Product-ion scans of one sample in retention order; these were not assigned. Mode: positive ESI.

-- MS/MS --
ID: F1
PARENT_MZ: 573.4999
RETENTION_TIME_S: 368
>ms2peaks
80.947 / 7
137.962 / 4
233.188 / 4
240.984 / 6
252.020 / 4
265.133 / 4
270.992 / 4
393.841 / 4
403.274 / 4
403.800 / 4
495.208 / 5
530.409 / 5
535.088 / 4
561.366 / 4
570.268 / 4
570.454 / 7
571.297 / 6
573.497 / 100

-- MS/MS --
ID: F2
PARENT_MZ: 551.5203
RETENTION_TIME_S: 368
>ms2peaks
83.084 / 17
242.848 / 18
265.144 / 16
280.287 / 16
282.282 / 50
296.259 / 25
297.084 / 14
299.302 / 54
300.322 / 16
313.284 / 17
392.192 / 16
456.338 / 14
462.890 / 19
515.395 / 13
535.528 / 26
536.541 / 14
549.486 / 16
551.517 / 100

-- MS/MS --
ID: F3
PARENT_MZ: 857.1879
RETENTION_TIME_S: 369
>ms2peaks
226.881 / 14
281.844 / 12
355.816 / 7
373.093 / 11
376.323 / 8
441.292 / 9
446.136 / 11
449.136 / 13
588.311 / 7
595.180 / 8
664.789 / 9
675.557 / 8
678.554 / 9
693.351 / 8
717.735 / 12
853.720 / 15
855.206 / 11
857.186 / 100

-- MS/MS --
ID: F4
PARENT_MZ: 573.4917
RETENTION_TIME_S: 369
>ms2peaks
158.969 / 6
167.920 / 7
173.158 / 8
233.182 / 5
280.953 / 6
289.790 / 5
348.979 / 6
358.769 / 5
361.799 / 6
366.939 / 7
416.295 / 9
420.734 / 6
509.990 / 6
529.430 / 6
558.353 / 6
571.056 / 7
571.429 / 9
573.496 / 100

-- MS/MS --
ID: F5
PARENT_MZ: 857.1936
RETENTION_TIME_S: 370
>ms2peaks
90.974 / 8
233.039 / 7
258.823 / 6
281.053 / 6
301.059 / 6
331.059 / 13
355.082 / 11
359.152 / 6
371.112 / 13
403.741 / 6
523.029 / 7
758.207 / 7
825.208 / 9
853.033 / 7
855.201 / 10
855.595 / 7
855.687 / 7
857.196 / 100

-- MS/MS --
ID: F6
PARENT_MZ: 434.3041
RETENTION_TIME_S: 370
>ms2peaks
128.957 / 13
179.005 / 71
180.982 / 16
181.980 / 22
182.977 / 15
194.997 / 49
195.065 / 18
196.975 / 18
197.015 / 37
210.996 / 14
213.005 / 56
214.984 / 24
247.011 / 25
265.078 / 12
267.090 / 16
281.100 / 17
299.085 / 13
434.301 / 100

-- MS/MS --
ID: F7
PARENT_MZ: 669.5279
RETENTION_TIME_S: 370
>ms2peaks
283.263 / 4
311.305 / 4
339.235 / 6
341.221 / 6
391.314 / 3
429.091 / 3
507.418 / 16
508.422 / 7
583.413 / 5
643.583 / 11
644.585 / 6
646.590 / 7
651.505 / 4
653.491 / 5
666.572 / 5
666.626 / 3
667.562 / 3
669.525 / 100

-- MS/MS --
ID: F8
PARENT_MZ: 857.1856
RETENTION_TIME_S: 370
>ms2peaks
227.984 / 7
323.161 / 7
369.798 / 9
371.104 / 7
372.104 / 10
401.826 / 8
414.860 / 10
441.304 / 26
474.313 / 8
487.995 / 9
492.817 / 7
596.125 / 7
617.448 / 9
666.579 / 9
686.006 / 10
812.574 / 7
853.556 / 7
857.192 / 100

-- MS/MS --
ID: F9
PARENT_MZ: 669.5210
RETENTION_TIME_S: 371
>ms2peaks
283.261 / 4
339.224 / 17
340.233 / 8
392.302 / 4
429.082 / 3
497.307 / 3
507.415 / 19
508.434 / 6
509.413 / 7
583.413 / 7
640.047 / 4
643.589 / 10
644.601 / 6
651.513 / 4
666.568 / 4
667.306 / 4
667.506 / 5
669.523 / 100

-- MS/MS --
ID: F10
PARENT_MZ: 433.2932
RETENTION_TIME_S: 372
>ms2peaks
164.985 / 12
179.002 / 7
180.980 / 9
194.998 / 11
196.002 / 7
196.974 / 7
196.996 / 8
198.989 / 7
210.992 / 5
213.006 / 5
228.998 / 12
267.088 / 9
281.110 / 16
297.098 / 5
299.084 / 5
380.299 / 5
389.782 / 5
433.298 / 100

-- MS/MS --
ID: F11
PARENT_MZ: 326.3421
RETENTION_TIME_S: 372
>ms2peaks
80.946 / 9
133.103 / 5
140.902 / 5
200.864 / 5
244.129 / 7
254.100 / 4
258.977 / 5
261.902 / 9
263.878 / 6
263.996 / 4
281.907 / 4
282.288 / 5
286.989 / 5
303.183 / 5
309.153 / 5
311.698 / 5
313.233 / 8
326.343 / 100

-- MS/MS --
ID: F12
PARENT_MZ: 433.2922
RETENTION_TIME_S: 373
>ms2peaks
179.002 / 39
194.996 / 100
195.999 / 26
197.013 / 77
210.992 / 32
213.010 / 65
215.982 / 24
217.087 / 22
228.999 / 53
268.110 / 39
281.081 / 22
282.104 / 31
283.081 / 32
349.193 / 26
351.187 / 33
378.264 / 27
379.767 / 29
380.790 / 24

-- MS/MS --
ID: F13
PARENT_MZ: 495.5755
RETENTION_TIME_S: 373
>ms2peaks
125.044 / 46
164.985 / 55
211.100 / 72
223.110 / 59
237.154 / 61
242.283 / 49
379.818 / 75
441.809 / 54
457.800 / 49
471.838 / 49
475.406 / 100
476.371 / 46
477.837 / 85
489.738 / 45
489.810 / 89
490.828 / 48
491.806 / 45
493.311 / 62

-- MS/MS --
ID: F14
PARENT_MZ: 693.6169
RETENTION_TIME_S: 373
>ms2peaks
140.069 / 7
239.009 / 4
255.103 / 4
439.316 / 4
441.323 / 3
449.010 / 3
496.151 / 3
497.373 / 6
561.224 / 4
575.350 / 4
593.006 / 3
675.599 / 6
676.602 / 11
677.579 / 4
683.579 / 5
690.566 / 4
691.497 / 5
693.610 / 100

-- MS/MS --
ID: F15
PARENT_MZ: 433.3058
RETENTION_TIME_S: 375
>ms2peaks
179.001 / 49
179.997 / 32
180.978 / 32
180.996 / 26
194.999 / 100
197.012 / 41
213.010 / 45
228.999 / 45
247.022 / 26
263.099 / 31
265.075 / 25
267.091 / 51
281.110 / 56
285.085 / 21
344.779 / 21
399.784 / 23
401.292 / 24
431.272 / 25

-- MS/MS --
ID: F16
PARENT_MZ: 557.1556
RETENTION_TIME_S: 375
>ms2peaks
177.089 / 18
198.879 / 22
255.939 / 12
300.800 / 12
342.770 / 12
351.189 / 15
373.092 / 16
392.785 / 12
403.368 / 13
431.246 / 12
473.123 / 16
500.275 / 14
513.818 / 12
518.328 / 16
535.982 / 15
554.504 / 13
555.579 / 12
557.154 / 100

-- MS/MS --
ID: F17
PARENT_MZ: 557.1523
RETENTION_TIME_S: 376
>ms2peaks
80.949 / 6
82.943 / 7
123.043 / 4
159.860 / 5
191.903 / 4
196.869 / 4
222.872 / 4
237.085 / 5
240.101 / 8
240.923 / 4
306.072 / 5
327.180 / 4
355.069 / 4
370.123 / 5
436.033 / 4
499.243 / 4
555.417 / 5
557.151 / 100

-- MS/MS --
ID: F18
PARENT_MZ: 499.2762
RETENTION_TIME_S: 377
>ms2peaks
80.948 / 8
121.014 / 11
131.002 / 7
139.002 / 9
171.017 / 7
173.023 / 10
285.813 / 6
296.871 / 6
313.016 / 8
381.306 / 15
437.351 / 8
475.398 / 32
476.385 / 7
491.820 / 7
496.574 / 36
497.252 / 10
497.385 / 39
499.277 / 100

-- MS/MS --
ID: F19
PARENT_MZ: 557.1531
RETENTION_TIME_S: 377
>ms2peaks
178.903 / 59
267.098 / 60
270.971 / 100
275.073 / 67
283.282 / 52
331.899 / 66
366.225 / 100
378.926 / 69
390.187 / 66
390.811 / 47
443.142 / 50
458.790 / 50
496.420 / 64
517.817 / 60
552.417 / 66
554.249 / 84
554.488 / 76
555.514 / 57

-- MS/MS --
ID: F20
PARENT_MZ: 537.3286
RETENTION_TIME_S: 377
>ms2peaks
253.050 / 12
281.291 / 49
282.281 / 100
283.288 / 37
299.305 / 52
300.303 / 14
350.985 / 11
365.164 / 31
383.203 / 14
421.228 / 42
477.299 / 17
499.282 / 52
500.273 / 13
533.427 / 11
533.566 / 12
534.590 / 27
535.607 / 43
537.326 / 19

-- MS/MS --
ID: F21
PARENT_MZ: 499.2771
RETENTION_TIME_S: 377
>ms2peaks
129.073 / 13
192.948 / 14
196.869 / 14
207.103 / 12
223.112 / 14
381.289 / 17
384.115 / 11
441.302 / 11
475.402 / 63
476.407 / 23
477.393 / 10
478.290 / 11
495.828 / 14
496.579 / 28
496.839 / 12
497.385 / 31
497.583 / 15
499.274 / 100

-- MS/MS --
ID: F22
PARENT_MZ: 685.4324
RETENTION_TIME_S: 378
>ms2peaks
212.124 / 5
212.989 / 6
273.104 / 6
304.223 / 6
355.217 / 6
361.045 / 6
410.720 / 6
459.970 / 6
467.331 / 6
553.345 / 8
590.732 / 6
614.451 / 7
643.542 / 6
643.599 / 7
647.369 / 8
682.487 / 13
683.470 / 6
685.436 / 100

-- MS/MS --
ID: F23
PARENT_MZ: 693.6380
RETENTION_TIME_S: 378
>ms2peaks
145.017 / 41
222.166 / 35
311.299 / 45
358.131 / 40
417.249 / 35
439.321 / 33
500.692 / 30
516.862 / 31
548.236 / 34
610.334 / 30
675.496 / 39
675.602 / 100
677.550 / 30
677.609 / 30
678.592 / 43
683.053 / 45
691.470 / 41
691.551 / 41

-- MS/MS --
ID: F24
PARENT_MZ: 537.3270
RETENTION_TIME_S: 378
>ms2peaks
196.860 / 7
207.036 / 7
254.266 / 9
256.268 / 11
281.298 / 35
282.281 / 100
283.262 / 9
283.288 / 7
299.307 / 46
357.066 / 6
412.858 / 7
417.990 / 9
471.794 / 14
491.821 / 7
497.286 / 19
534.513 / 10
534.601 / 49
535.603 / 25

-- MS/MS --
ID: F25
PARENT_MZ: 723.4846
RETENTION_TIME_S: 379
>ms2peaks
265.241 / 6
269.120 / 7
312.298 / 6
495.268 / 8
495.502 / 5
496.267 / 8
551.325 / 9
557.108 / 6
607.395 / 21
608.394 / 7
663.459 / 47
664.463 / 28
685.437 / 100
686.441 / 28
687.432 / 9
703.501 / 5
721.435 / 7
721.523 / 8

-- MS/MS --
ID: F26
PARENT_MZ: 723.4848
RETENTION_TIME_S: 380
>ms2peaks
171.011 / 3
303.156 / 3
311.309 / 3
383.138 / 4
439.201 / 4
495.269 / 6
496.265 / 3
551.325 / 12
552.331 / 7
607.395 / 18
608.400 / 5
663.453 / 59
664.460 / 20
665.461 / 7
685.435 / 100
686.446 / 21
687.408 / 3
720.469 / 3

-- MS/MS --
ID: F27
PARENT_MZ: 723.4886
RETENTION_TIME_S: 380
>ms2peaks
383.138 / 5
439.207 / 4
439.313 / 2
472.021 / 2
495.264 / 7
551.323 / 11
552.327 / 5
607.389 / 25
608.387 / 3
608.430 / 3
663.449 / 43
664.455 / 20
665.455 / 6
685.435 / 100
686.436 / 30
687.438 / 3
721.417 / 3
721.575 / 2

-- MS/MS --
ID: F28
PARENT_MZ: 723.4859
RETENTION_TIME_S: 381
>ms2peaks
383.139 / 4
439.204 / 11
495.270 / 11
496.267 / 4
551.332 / 15
552.335 / 7
553.336 / 2
607.391 / 24
608.394 / 6
609.394 / 3
663.455 / 36
664.457 / 13
665.467 / 3
685.435 / 100
686.442 / 23
687.441 / 7
703.441 / 5

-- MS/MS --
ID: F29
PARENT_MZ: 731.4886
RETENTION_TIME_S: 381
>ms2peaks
80.949 / 6
109.099 / 6
204.064 / 6
245.221 / 6
388.034 / 6
439.202 / 10
441.318 / 6
544.207 / 7
563.950 / 6
602.184 / 7
662.624 / 7
685.431 / 7
686.443 / 38
687.447 / 100
688.444 / 17
689.443 / 8
728.524 / 12
729.592 / 7

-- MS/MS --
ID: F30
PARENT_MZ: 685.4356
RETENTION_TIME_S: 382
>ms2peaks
685.436 / 100

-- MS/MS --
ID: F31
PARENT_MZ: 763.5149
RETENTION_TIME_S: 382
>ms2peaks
80.949 / 12
101.070 / 100
102.067 / 8
136.051 / 9
194.153 / 10
223.067 / 10
356.081 / 14
406.212 / 9
434.265 / 11
434.304 / 9
439.306 / 9
495.265 / 12
616.604 / 12
650.884 / 10
675.948 / 8
702.985 / 9
725.174 / 9
743.536 / 12

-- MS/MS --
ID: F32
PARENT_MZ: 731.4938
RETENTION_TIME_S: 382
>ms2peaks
213.010 / 8
351.893 / 7
361.022 / 8
369.360 / 8
450.266 / 7
498.258 / 7
554.324 / 7
559.134 / 8
663.447 / 8
675.519 / 7
685.436 / 13
686.434 / 54
687.443 / 100
688.452 / 16
691.416 / 7
704.346 / 8
727.491 / 7
731.485 / 8

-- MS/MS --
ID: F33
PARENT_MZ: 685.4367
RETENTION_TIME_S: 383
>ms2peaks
685.296 / 1
685.436 / 100

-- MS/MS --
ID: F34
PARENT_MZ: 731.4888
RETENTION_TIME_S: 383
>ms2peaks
218.153 / 5
266.142 / 5
395.445 / 4
437.211 / 5
439.862 / 5
505.302 / 4
608.247 / 4
615.576 / 5
664.452 / 7
665.483 / 5
670.353 / 4
684.444 / 6
685.409 / 4
686.440 / 48
686.904 / 5
687.442 / 100
688.445 / 23
707.710 / 4

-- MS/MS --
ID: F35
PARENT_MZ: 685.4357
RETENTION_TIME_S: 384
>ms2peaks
685.276 / 1
685.320 / 1
685.435 / 100

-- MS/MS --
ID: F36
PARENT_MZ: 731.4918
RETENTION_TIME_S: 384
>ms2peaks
171.013 / 5
179.976 / 7
215.140 / 7
248.888 / 6
367.079 / 5
377.257 / 8
549.129 / 6
619.398 / 6
657.330 / 5
661.445 / 5
686.442 / 100
687.356 / 7
687.438 / 87
688.443 / 20
689.440 / 6
691.995 / 5
706.460 / 6
728.512 / 6

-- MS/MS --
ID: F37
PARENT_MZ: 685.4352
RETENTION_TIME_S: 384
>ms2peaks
685.314 / 1
685.435 / 100

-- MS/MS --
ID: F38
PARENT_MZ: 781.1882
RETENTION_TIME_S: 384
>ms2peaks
223.067 / 7
281.052 / 3
297.086 / 4
299.057 / 4
300.061 / 4
355.069 / 5
356.071 / 5
357.069 / 5
358.069 / 3
359.026 / 3
371.102 / 6
372.104 / 7
373.096 / 3
429.085 / 4
431.081 / 3
447.120 / 4
503.102 / 3
781.187 / 100

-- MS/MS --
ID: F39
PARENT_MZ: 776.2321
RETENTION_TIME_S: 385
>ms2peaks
223.064 / 24
266.998 / 17
281.051 / 14
297.084 / 19
299.065 / 32
341.018 / 15
355.070 / 63
356.069 / 29
357.070 / 18
359.028 / 24
371.100 / 100
372.105 / 24
373.097 / 18
429.091 / 27
445.124 / 31
446.124 / 11
447.120 / 11
503.105 / 10

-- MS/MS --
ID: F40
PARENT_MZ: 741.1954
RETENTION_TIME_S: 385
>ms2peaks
149.046 / 13
167.055 / 16
225.045 / 18
239.095 / 28
281.052 / 35
282.059 / 14
299.063 / 100
300.061 / 25
341.020 / 15
355.069 / 25
359.027 / 37
360.031 / 14
415.034 / 18
416.042 / 13
429.089 / 42
503.107 / 44
504.107 / 23
685.443 / 15

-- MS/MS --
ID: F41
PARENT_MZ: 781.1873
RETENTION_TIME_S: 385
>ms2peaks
223.065 / 3
297.084 / 2
299.062 / 4
300.063 / 3
355.073 / 7
356.071 / 5
357.068 / 4
361.026 / 3
371.103 / 7
372.103 / 5
373.099 / 7
429.087 / 2
430.088 / 2
431.091 / 2
445.123 / 3
446.121 / 3
504.110 / 2
781.188 / 100

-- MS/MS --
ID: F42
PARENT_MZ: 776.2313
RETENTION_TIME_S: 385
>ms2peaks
223.065 / 50
281.050 / 31
285.011 / 16
297.084 / 35
299.063 / 58
341.019 / 25
355.070 / 100
356.072 / 44
357.068 / 28
359.029 / 32
360.030 / 16
371.102 / 98
372.105 / 43
373.101 / 24
429.088 / 41
430.088 / 19
445.122 / 41
503.108 / 17

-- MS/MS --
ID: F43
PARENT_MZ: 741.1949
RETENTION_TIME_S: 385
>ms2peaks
149.045 / 28
167.056 / 28
221.084 / 17
239.097 / 25
281.051 / 40
282.055 / 14
299.062 / 100
300.062 / 32
301.060 / 15
341.021 / 23
355.071 / 32
359.029 / 40
415.040 / 39
416.032 / 21
429.091 / 35
430.096 / 21
503.110 / 58
504.108 / 33

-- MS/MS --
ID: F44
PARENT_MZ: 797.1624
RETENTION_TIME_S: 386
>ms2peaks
130.099 / 13
130.160 / 8
136.059 / 9
138.910 / 10
140.096 / 12
147.068 / 10
149.955 / 9
239.093 / 11
326.959 / 15
333.915 / 10
379.264 / 10
474.923 / 9
484.148 / 9
623.035 / 9
680.196 / 10
755.252 / 10
795.597 / 11
797.156 / 100

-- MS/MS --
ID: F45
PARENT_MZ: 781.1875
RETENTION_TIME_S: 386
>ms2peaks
223.063 / 3
297.092 / 2
299.069 / 2
300.065 / 3
355.071 / 7
356.070 / 4
357.068 / 4
361.027 / 2
371.102 / 10
372.103 / 9
373.098 / 5
429.087 / 3
430.093 / 2
445.120 / 3
446.122 / 2
447.119 / 4
448.117 / 2
781.186 / 100

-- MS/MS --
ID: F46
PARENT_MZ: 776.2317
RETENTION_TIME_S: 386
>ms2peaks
223.063 / 29
266.998 / 16
281.053 / 20
285.010 / 14
297.084 / 18
299.064 / 39
341.022 / 13
355.070 / 98
356.071 / 22
357.072 / 15
359.030 / 27
371.102 / 100
372.102 / 27
373.101 / 22
429.089 / 26
445.119 / 39
446.125 / 21
503.112 / 20

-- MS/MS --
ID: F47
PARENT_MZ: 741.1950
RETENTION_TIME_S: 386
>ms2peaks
149.044 / 19
239.090 / 15
281.051 / 17
282.050 / 10
299.062 / 100
300.061 / 24
301.058 / 14
326.972 / 12
341.021 / 14
344.982 / 11
355.067 / 12
359.028 / 33
415.040 / 24
429.091 / 30
430.090 / 19
503.107 / 33
504.105 / 21
505.109 / 11

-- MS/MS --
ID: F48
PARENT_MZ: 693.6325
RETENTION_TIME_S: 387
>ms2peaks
144.085 / 27
221.231 / 38
282.276 / 27
310.288 / 33
421.168 / 22
434.737 / 24
437.200 / 28
456.058 / 32
524.403 / 27
525.010 / 23
551.269 / 27
675.596 / 100
676.609 / 40
677.578 / 51
678.934 / 22
687.702 / 32
690.294 / 23
691.469 / 25

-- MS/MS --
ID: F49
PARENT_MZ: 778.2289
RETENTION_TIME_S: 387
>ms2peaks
223.062 / 41
225.042 / 22
287.005 / 24
297.081 / 36
299.064 / 40
300.065 / 15
355.072 / 67
356.068 / 62
359.033 / 16
371.100 / 100
372.105 / 43
373.093 / 15
429.098 / 20
430.094 / 43
445.122 / 57
508.590 / 15
519.142 / 16
612.907 / 15

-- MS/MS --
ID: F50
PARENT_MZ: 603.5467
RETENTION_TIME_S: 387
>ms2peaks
125.018 / 9
153.123 / 7
167.067 / 7
176.983 / 9
195.996 / 8
198.007 / 6
210.993 / 13
215.013 / 6
263.105 / 10
283.083 / 11
449.294 / 7
515.086 / 7
557.839 / 8
601.384 / 9
601.452 / 9
601.477 / 10
601.531 / 100
603.540 / 57

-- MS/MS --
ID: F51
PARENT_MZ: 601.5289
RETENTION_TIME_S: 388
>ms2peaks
179.005 / 9
194.997 / 9
195.994 / 6
197.969 / 7
213.004 / 6
242.142 / 5
279.085 / 5
299.122 / 5
313.229 / 5
314.974 / 6
462.329 / 5
473.934 / 6
508.411 / 13
558.494 / 6
598.470 / 25
599.110 / 6
599.481 / 16
601.531 / 100

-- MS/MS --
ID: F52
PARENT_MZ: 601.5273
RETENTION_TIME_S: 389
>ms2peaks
124.086 / 3
198.009 / 3
366.931 / 3
372.981 / 3
397.062 / 3
405.905 / 3
434.004 / 3
438.953 / 3
444.814 / 3
494.136 / 3
507.404 / 3
508.412 / 6
509.423 / 5
543.326 / 2
554.782 / 3
599.470 / 7
599.538 / 5
601.528 / 100

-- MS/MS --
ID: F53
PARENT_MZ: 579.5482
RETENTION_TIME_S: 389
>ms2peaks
233.196 / 17
280.264 / 22
280.914 / 14
281.268 / 20
281.291 / 31
282.281 / 35
299.306 / 45
307.311 / 15
308.302 / 18
311.318 / 20
341.308 / 17
381.042 / 14
523.248 / 17
561.535 / 15
563.556 / 34
564.552 / 27
577.378 / 15
579.547 / 100

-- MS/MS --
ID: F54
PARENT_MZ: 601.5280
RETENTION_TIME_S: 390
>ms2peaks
179.002 / 3
195.102 / 5
197.008 / 4
211.984 / 3
241.010 / 3
249.081 / 5
314.253 / 4
333.055 / 4
430.223 / 4
507.422 / 9
545.101 / 4
557.505 / 6
561.535 / 4
562.532 / 4
598.161 / 6
598.478 / 10
599.457 / 13
601.531 / 100

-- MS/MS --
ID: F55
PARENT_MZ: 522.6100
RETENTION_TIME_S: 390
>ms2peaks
156.059 / 52
197.868 / 56
247.138 / 36
251.076 / 47
275.127 / 33
285.290 / 43
299.055 / 37
346.891 / 43
347.255 / 49
353.263 / 39
364.189 / 38
407.809 / 38
439.323 / 39
507.406 / 100
508.422 / 62
509.407 / 47
520.265 / 33
520.583 / 82

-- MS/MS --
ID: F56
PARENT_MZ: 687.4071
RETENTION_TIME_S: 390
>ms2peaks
216.097 / 2
299.058 / 2
475.804 / 2
573.399 / 2
685.433 / 100
685.520 / 3

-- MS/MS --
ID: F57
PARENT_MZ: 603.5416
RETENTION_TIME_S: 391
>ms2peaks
153.048 / 7
169.031 / 7
178.996 / 8
195.010 / 9
273.112 / 7
281.111 / 7
283.082 / 7
297.098 / 8
335.179 / 7
361.321 / 6
377.187 / 6
429.979 / 9
449.297 / 7
543.361 / 9
564.987 / 8
600.472 / 8
601.522 / 100
603.537 / 70

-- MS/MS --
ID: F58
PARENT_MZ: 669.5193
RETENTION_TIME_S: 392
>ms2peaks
179.000 / 7
196.866 / 5
197.019 / 6
263.250 / 4
283.264 / 10
311.291 / 6
339.228 / 22
340.232 / 8
391.286 / 5
507.422 / 13
508.425 / 7
509.432 / 9
567.379 / 6
644.589 / 5
645.598 / 7
652.511 / 4
667.501 / 4
669.523 / 100

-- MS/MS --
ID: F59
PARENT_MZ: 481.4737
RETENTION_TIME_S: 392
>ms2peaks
174.129 / 10
215.211 / 11
225.235 / 36
226.218 / 100
227.214 / 13
243.248 / 29
281.100 / 12
281.297 / 21
282.280 / 41
283.280 / 24
299.306 / 34
300.304 / 9
350.167 / 11
380.390 / 9
443.381 / 14
462.405 / 9
474.912 / 10
481.480 / 46

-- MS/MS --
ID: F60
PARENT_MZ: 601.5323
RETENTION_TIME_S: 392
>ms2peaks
180.978 / 4
181.001 / 5
187.995 / 4
297.105 / 4
317.762 / 4
319.315 / 4
359.137 / 5
407.184 / 4
447.351 / 4
448.361 / 5
473.232 / 4
485.109 / 5
509.424 / 6
535.185 / 4
598.426 / 5
599.467 / 7
599.535 / 6
601.528 / 100

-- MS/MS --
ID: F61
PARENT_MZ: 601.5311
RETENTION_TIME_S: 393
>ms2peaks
80.948 / 5
117.957 / 3
163.068 / 4
181.995 / 3
184.890 / 3
195.992 / 3
198.007 / 4
198.143 / 3
249.153 / 3
508.416 / 4
509.413 / 5
535.522 / 3
557.504 / 3
598.468 / 9
599.388 / 6
599.466 / 5
599.508 / 4
601.526 / 100

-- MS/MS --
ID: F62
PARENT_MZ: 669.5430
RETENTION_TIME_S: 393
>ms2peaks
123.007 / 17
143.015 / 19
180.111 / 20
215.048 / 21
283.261 / 18
284.266 / 23
339.230 / 71
415.221 / 34
462.987 / 17
507.416 / 100
508.412 / 43
509.415 / 24
643.596 / 29
644.576 / 23
651.524 / 24
653.511 / 20
667.505 / 25
667.549 / 31

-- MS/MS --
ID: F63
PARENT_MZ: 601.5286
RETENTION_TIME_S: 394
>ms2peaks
80.951 / 3
121.014 / 3
158.964 / 3
165.037 / 4
170.089 / 3
181.982 / 3
184.068 / 4
229.981 / 4
508.414 / 9
509.439 / 9
538.900 / 4
563.701 / 4
585.601 / 3
597.923 / 4
598.466 / 10
599.484 / 11
599.529 / 4
601.528 / 100

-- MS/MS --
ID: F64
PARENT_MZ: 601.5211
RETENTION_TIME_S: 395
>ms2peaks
80.947 / 10
195.101 / 6
196.001 / 7
198.005 / 6
199.955 / 6
201.968 / 6
260.088 / 6
282.107 / 6
284.138 / 6
297.110 / 8
400.973 / 7
508.418 / 9
509.411 / 17
534.176 / 6
598.471 / 16
598.583 / 7
599.466 / 8
601.524 / 100

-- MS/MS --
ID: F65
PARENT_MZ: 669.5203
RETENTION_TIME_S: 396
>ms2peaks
136.049 / 3
138.907 / 3
153.005 / 3
180.990 / 3
339.231 / 8
341.235 / 4
391.311 / 4
446.268 / 3
507.418 / 14
509.427 / 4
568.355 / 3
643.576 / 7
644.593 / 4
645.600 / 4
653.501 / 3
667.383 / 4
667.508 / 4
669.526 / 100

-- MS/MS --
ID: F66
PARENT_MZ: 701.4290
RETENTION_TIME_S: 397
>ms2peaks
79.055 / 10
264.996 / 10
285.011 / 19
321.236 / 10
355.987 / 11
381.213 / 9
401.274 / 11
445.126 / 16
534.116 / 10
579.070 / 11
644.014 / 10
644.313 / 10
658.032 / 10
660.283 / 10
699.426 / 12
699.462 / 11
699.552 / 11
701.434 / 100

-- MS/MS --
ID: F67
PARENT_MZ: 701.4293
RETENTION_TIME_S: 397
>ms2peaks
140.903 / 8
224.172 / 9
355.076 / 7
359.032 / 12
371.105 / 20
429.089 / 9
435.992 / 10
445.113 / 16
446.130 / 7
462.898 / 7
531.208 / 7
645.572 / 7
660.309 / 12
698.999 / 9
699.448 / 7
699.551 / 13
699.691 / 7
701.431 / 100

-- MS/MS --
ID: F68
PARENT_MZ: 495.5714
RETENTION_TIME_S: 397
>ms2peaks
170.865 / 11
184.216 / 10
205.110 / 9
212.238 / 11
230.250 / 8
242.281 / 8
294.792 / 8
319.305 / 8
335.805 / 9
367.799 / 15
426.706 / 9
441.797 / 24
459.289 / 10
477.819 / 13
479.814 / 11
489.804 / 15
493.239 / 8
495.575 / 100

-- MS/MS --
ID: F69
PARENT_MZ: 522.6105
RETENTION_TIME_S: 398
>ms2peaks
123.078 / 44
147.001 / 48
207.992 / 41
223.089 / 40
237.110 / 50
287.106 / 46
322.854 / 28
322.953 / 29
396.210 / 37
444.808 / 48
459.813 / 28
484.006 / 30
507.414 / 68
508.410 / 38
509.414 / 33
519.370 / 32
519.445 / 33
520.582 / 100

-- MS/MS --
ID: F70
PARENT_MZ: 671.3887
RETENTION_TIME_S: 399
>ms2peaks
223.060 / 5
244.017 / 4
267.181 / 4
283.268 / 8
300.057 / 7
339.230 / 23
340.230 / 8
355.067 / 6
356.075 / 5
507.417 / 7
508.419 / 14
509.415 / 13
523.150 / 4
583.412 / 7
584.409 / 6
602.488 / 5
669.527 / 100
671.382 / 33

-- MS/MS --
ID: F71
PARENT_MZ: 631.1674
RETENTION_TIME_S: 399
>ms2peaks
82.945 / 6
122.041 / 9
124.083 / 6
132.988 / 6
201.078 / 5
227.080 / 7
299.075 / 7
302.062 / 7
309.951 / 6
322.990 / 6
351.104 / 6
360.018 / 6
372.107 / 9
385.175 / 8
432.771 / 6
452.302 / 8
605.470 / 6
631.174 / 100

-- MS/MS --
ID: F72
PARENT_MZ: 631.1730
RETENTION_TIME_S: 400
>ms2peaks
80.948 / 9
110.072 / 8
125.073 / 6
197.924 / 6
249.236 / 8
297.020 / 6
299.042 / 5
357.075 / 7
371.106 / 8
414.150 / 6
432.085 / 6
446.128 / 7
493.851 / 5
511.438 / 6
597.485 / 11
629.511 / 6
629.592 / 6
631.170 / 100

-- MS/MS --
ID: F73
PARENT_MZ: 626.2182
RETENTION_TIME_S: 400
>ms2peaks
223.061 / 12
224.064 / 8
225.044 / 13
262.269 / 5
299.062 / 8
355.069 / 9
356.071 / 12
359.028 / 10
370.444 / 6
371.100 / 23
372.099 / 5
429.089 / 13
445.116 / 8
447.128 / 6
596.449 / 7
623.030 / 100
624.034 / 15
624.624 / 8

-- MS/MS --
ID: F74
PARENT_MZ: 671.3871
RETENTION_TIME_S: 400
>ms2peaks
80.947 / 6
209.086 / 6
266.998 / 9
283.267 / 10
339.226 / 33
357.071 / 6
371.105 / 9
373.097 / 12
429.091 / 7
507.417 / 31
508.419 / 10
509.417 / 6
583.408 / 14
652.518 / 7
653.490 / 6
669.413 / 9
669.522 / 100
671.388 / 15

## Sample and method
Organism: Homo sapiens
Instrument: maXis
Study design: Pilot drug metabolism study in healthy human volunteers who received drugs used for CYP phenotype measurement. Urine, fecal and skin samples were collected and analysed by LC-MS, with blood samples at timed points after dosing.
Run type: standard
Study: DrugMetabolism
Keywords: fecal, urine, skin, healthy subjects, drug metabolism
